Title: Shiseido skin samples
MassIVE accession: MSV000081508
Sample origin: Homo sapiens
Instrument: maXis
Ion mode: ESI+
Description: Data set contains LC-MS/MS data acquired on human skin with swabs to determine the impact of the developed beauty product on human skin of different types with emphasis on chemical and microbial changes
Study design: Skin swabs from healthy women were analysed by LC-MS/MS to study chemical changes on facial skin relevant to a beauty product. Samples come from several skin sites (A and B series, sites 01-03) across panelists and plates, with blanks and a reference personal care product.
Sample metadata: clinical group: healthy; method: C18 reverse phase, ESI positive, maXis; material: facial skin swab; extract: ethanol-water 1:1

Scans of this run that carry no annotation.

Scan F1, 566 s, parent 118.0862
mz 118.086; int 100.0
mz 114.955; int 15.4

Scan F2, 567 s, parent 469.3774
mz 469.377; int 100.0
mz 467.360; int 21.8
mz 365.165; int 14.3
mz 342.122; int 12.1
mz 319.215; int 7.9
mz 305.161; int 10.8
mz 302.817; int 8.5
mz 287.177; int 15.9
mz 254.040; int 19.0
mz 229.158; int 10.5
mz 200.924; int 8.0
mz 195.065; int 6.4
mz 190.902; int 18.5
mz 185.891; int 11.6
mz 185.154; int 10.8
mz 184.209; int 13.8
mz 180.870; int 13.8
mz 149.121; int 11.5
mz 145.118; int 12.6
mz 101.059; int 17.9

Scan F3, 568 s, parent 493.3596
mz 493.361; int 100.0
mz 491.371; int 3.9
mz 490.397; int 6.6
mz 473.339; int 6.8
mz 421.842; int 5.0
mz 414.806; int 1.2
mz 402.298; int 5.2
mz 401.285; int 3.6
mz 365.143; int 6.4
mz 329.242; int 7.1
mz 329.156; int 4.5
mz 322.969; int 9.1
mz 299.119; int 3.8
mz 274.826; int 4.0
mz 270.317; int 7.4
mz 158.963; int 20.7

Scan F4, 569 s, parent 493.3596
mz 493.363; int 100.0
mz 477.286; int 4.7
mz 473.366; int 6.4
mz 429.310; int 5.7
mz 401.289; int 10.2
mz 369.138; int 6.9
mz 329.225; int 1.3
mz 257.171; int 11.2
mz 255.156; int 6.5
mz 239.241; int 9.6
mz 158.966; int 10.6
mz 85.102; int 7.8

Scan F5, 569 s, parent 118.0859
mz 118.123; int 23.5
mz 118.085; int 100.0
mz 117.975; int 10.6

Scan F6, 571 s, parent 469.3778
mz 469.378; int 100.0
mz 467.370; int 6.2
mz 451.354; int 9.3
mz 437.368; int 5.8
mz 413.221; int 3.9
mz 363.181; int 4.4
mz 289.228; int 1.7
mz 287.175; int 7.5
mz 286.818; int 8.0
mz 276.781; int 8.4
mz 229.038; int 8.5
mz 167.107; int 6.9
mz 135.004; int 11.9

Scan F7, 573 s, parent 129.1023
mz 129.101; int 12.3
mz 128.106; int 55.2
mz 128.070; int 100.0

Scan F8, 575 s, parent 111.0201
mz 107.024; int 43.8
mz 101.010; int 40.6
mz 100.011; int 100.0
mz 98.962; int 45.6
mz 83.063; int 36.5

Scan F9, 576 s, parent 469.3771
mz 469.380; int 100.0
mz 452.473; int 9.1
mz 418.965; int 4.6
mz 322.964; int 3.7
mz 287.176; int 18.4
mz 284.813; int 6.7
mz 211.010; int 8.5
mz 135.018; int 6.0
mz 95.952; int 7.0

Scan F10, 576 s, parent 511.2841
mz 511.281; int 45.6
mz 509.503; int 19.5
mz 508.951; int 7.1
mz 489.801; int 11.9
mz 485.698; int 17.0
mz 480.384; int 4.5
mz 470.430; int 7.4
mz 470.393; int 11.0
mz 469.373; int 19.8
mz 388.118; int 16.1
mz 369.348; int 28.3
mz 344.930; int 17.0
mz 341.155; int 15.6
mz 275.055; int 30.3
mz 255.046; int 16.7
mz 230.994; int 24.4
mz 221.150; int 23.8
mz 207.058; int 18.1
mz 192.898; int 22.1
mz 174.937; int 19.5
mz 160.948; int 30.6
mz 144.943; int 5.9
mz 142.938; int 100.0
mz 80.949; int 23.8

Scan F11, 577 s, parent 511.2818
mz 511.280; int 20.2
mz 509.280; int 3.5
mz 489.995; int 3.5
mz 483.701; int 3.7
mz 470.972; int 4.1
mz 469.379; int 9.6
mz 465.382; int 3.5
mz 451.307; int 4.5
mz 441.009; int 3.7
mz 340.189; int 5.8
mz 316.842; int 4.1
mz 316.194; int 3.7
mz 232.154; int 3.8
mz 216.790; int 4.7
mz 190.902; int 3.5
mz 178.990; int 5.3
mz 162.012; int 4.1
mz 160.954; int 6.6
mz 144.935; int 4.0
mz 142.995; int 6.5
mz 142.940; int 100.0
mz 80.947; int 5.1

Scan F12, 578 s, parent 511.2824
mz 511.283; int 23.9
mz 470.576; int 4.4
mz 470.377; int 4.2
mz 469.376; int 6.2
mz 467.809; int 5.5
mz 461.945; int 4.5
mz 381.805; int 3.6
mz 354.148; int 6.1
mz 354.015; int 3.6
mz 343.861; int 4.0
mz 342.765; int 5.5
mz 287.174; int 5.0
mz 286.824; int 5.0
mz 272.863; int 4.7
mz 229.105; int 4.5
mz 226.946; int 4.0
mz 208.888; int 3.5
mz 206.890; int 4.3
mz 176.028; int 4.8
mz 160.947; int 13.8
mz 144.933; int 5.7
mz 142.938; int 100.0
mz 80.966; int 3.4

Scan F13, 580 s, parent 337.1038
mz 335.199; int 70.0
mz 335.169; int 100.0
mz 321.265; int 80.0
mz 319.283; int 75.7
mz 319.234; int 91.4
mz 291.194; int 77.1
mz 290.301; int 18.6
mz 289.808; int 38.6
mz 266.181; int 54.3
mz 133.023; int 68.6
mz 132.983; int 92.8

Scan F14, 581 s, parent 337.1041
mz 337.101; int 100.0
mz 335.211; int 12.0
mz 335.178; int 12.7
mz 334.908; int 5.7
mz 321.135; int 5.6
mz 237.101; int 10.9
mz 212.145; int 8.0
mz 151.094; int 8.7

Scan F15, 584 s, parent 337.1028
mz 337.106; int 100.0
mz 241.035; int 12.6
mz 221.078; int 14.5
mz 170.022; int 14.7
mz 126.030; int 16.4

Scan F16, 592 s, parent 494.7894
mz 478.383; int 8.4
mz 473.044; int 9.7
mz 465.792; int 8.9
mz 448.823; int 10.7
mz 428.813; int 11.4
mz 397.113; int 7.1
mz 388.954; int 14.3
mz 360.971; int 6.4
mz 327.871; int 7.4
mz 327.833; int 10.7
mz 326.879; int 12.4
mz 316.920; int 14.3
mz 287.090; int 10.2
mz 239.238; int 6.8
mz 208.980; int 11.2
mz 208.890; int 13.5
mz 190.902; int 33.0
mz 158.966; int 100.0
mz 156.946; int 8.2
mz 101.070; int 19.4
mz 90.975; int 15.6

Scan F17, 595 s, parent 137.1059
mz 137.107; int 100.0
mz 96.082; int 25.3

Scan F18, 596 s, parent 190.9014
mz 190.899; int 100.0
mz 189.151; int 5.4
mz 178.901; int 22.1
mz 175.109; int 27.5
mz 150.096; int 23.9
mz 148.087; int 21.7
mz 133.001; int 30.4
mz 110.081; int 20.3
mz 95.059; int 27.2

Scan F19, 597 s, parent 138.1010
mz 138.102; int 100.0
mz 136.149; int 1.4

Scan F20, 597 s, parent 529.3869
mz 529.387; int 100.0
mz 511.278; int 13.2
mz 499.830; int 6.6
mz 481.753; int 5.4
mz 439.841; int 4.7
mz 423.050; int 10.5
mz 393.227; int 6.5
mz 362.921; int 7.6
mz 346.788; int 7.5
mz 326.879; int 6.6
mz 311.223; int 6.8
mz 258.045; int 8.2
mz 238.099; int 8.8
mz 227.952; int 11.4
mz 226.951; int 67.3
mz 158.967; int 14.2
mz 142.999; int 7.0
mz 142.944; int 6.9
mz 91.980; int 7.3
mz 90.976; int 23.5

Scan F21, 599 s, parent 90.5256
mz 88.023; int 100.0
mz 79.017; int 62.9
